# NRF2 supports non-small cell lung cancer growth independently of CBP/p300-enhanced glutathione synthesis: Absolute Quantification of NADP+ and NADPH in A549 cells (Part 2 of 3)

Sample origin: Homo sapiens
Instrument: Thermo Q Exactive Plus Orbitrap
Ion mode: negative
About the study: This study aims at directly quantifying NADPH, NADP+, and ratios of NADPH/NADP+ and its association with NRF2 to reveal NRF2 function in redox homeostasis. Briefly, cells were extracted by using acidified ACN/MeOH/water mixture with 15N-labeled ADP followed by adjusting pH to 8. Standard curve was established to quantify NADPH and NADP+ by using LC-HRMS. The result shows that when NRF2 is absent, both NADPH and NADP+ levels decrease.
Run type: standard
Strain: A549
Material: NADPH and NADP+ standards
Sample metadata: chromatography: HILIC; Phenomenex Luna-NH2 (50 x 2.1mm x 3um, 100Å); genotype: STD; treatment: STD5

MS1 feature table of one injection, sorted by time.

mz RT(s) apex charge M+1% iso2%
127.040 41 3.4e4 - - -
110.025 41 3.4e4 - - -
572.975 41 3.4e4 - - -
181.087 41 3.3e4 - - -
199.062 41 3.3e4 - - -
188.010 41 3.0e4 - - -
456.996 42 1.1e6 1 13 -
360.977 42 6.9e5 1 12 -
532.982 42 3.2e5 - - -
378.985 42 2.4e5 - - -
359.015 42 2.3e5 1 27 -
96.977 42 1.8e5 - - -
442.980 42 1.6e5 - - -
206.980 42 1.6e5 - - -
414.985 42 1.4e5 - - -
158.046 42 1.3e5 - - -
302.999 42 1.1e5 - - -
63.993 42 7.4e4 - - -
160.019 42 6.2e4 - - -
161.061 42 5.0e4 - - -
696.988 42 4.9e4 - - -
346.961 42 4.7e4 - - -
518.967 42 4.3e4 - - -
85.030 42 2.9e4 - - -
178.985 42 1.5e5 - - -
235.084 42 1.2e5 - - -
66.010 42 9.2e4 - - -
128.036 42 6.0e4 - - -
151.041 42 5.5e4 - - -
137.025 42 5.4e4 - - -
186.113 42 5.1e4 - - -
172.111 42 5.1e4 - - -
171.067 42 4.6e4 - - -
83.025 42 8.8e5 - - -
614.986 42 1.8e5 - - -
199.988 42 1.4e5 - - -
181.992 42 1.2e5 - - -
191.035 42 9.1e4 - - -
176.997 42 7.6e4 - - -
744.912 42 5.3e4 - - -
167.035 42 5.0e4 - - -
556.943 42 4.6e4 - - -
248.080 42 4.4e4 - - -
153.020 42 4.2e4 - - -
98.025 42 3.4e4 - - -
215.994 42 2.9e4 - - -
188.972 43 1.7e5 - - -
126.905 43 1.7e5 - - -
638.946 43 1.3e5 - - -
720.949 43 8.9e4 - - -
204.991 43 7.4e4 - - -
714.933 43 6.6e4 - - -
540.002 43 6.2e4 - - -
231.019 43 6.2e4 - - -
600.953 43 5.3e4 - - -
103.040 43 4.8e4 - - -
478.986 43 4.8e4 - - -
578.991 43 4.6e4 - - -
802.952 43 4.5e4 - - -
173.046 43 4.3e4 - - -
622.006 43 4.0e4 - - -
533.986 43 3.9e4 - - -
459.001 43 2.9e4 - - -
523.021 43 2.9e4 - - -
62.986 43 5.0e4 - - -
207.013 43 3.3e4 - - -
258.922 43 2.8e4 - - -
73.030 44 6.0e5 - - -
177.020 44 5.6e4 - - -
176.989 44 5.4e4 - - -
204.983 44 4.5e4 - - -
110.958 44 3.1e4 - - -
161.046 44 3.1e4 - - -
615.988 44 3.1e4 - - -
703.911 44 3.1e4 - - -
641.956 44 3.0e4 - - -
665.918 44 2.8e4 - - -
538.999 44 3.7e5 - - -
621.002 44 2.0e5 - - -
524.983 44 5.2e4 - - -
419.281 44 4.5e4 - - -
147.066 44 4.5e4 - - -
102.056 44 4.1e4 - - -
131.072 44 3.8e4 - - -
117.056 44 3.5e4 - - -
344.999 44 3.4e4 - - -
156.069 44 2.9e4 - - -
71.014 44 3.8e4 - - -
189.077 44 3.4e4 - - -
173.082 44 3.0e4 - - -
73.030 45 5.9e5 - - -
128.011 45 3.1e4 - - -
330.947 45 2.8e4 - - -
87.009 45 2.8e4 - - -
213.056 45 1.3e5 - - -
78.966 45 4.5e4 - - -
216.970 45 4.1e4 - - -
304.142 45 3.8e4 - - -
172.081 45 4.8e5 - - -
644.963 45 1.2e5 - - -
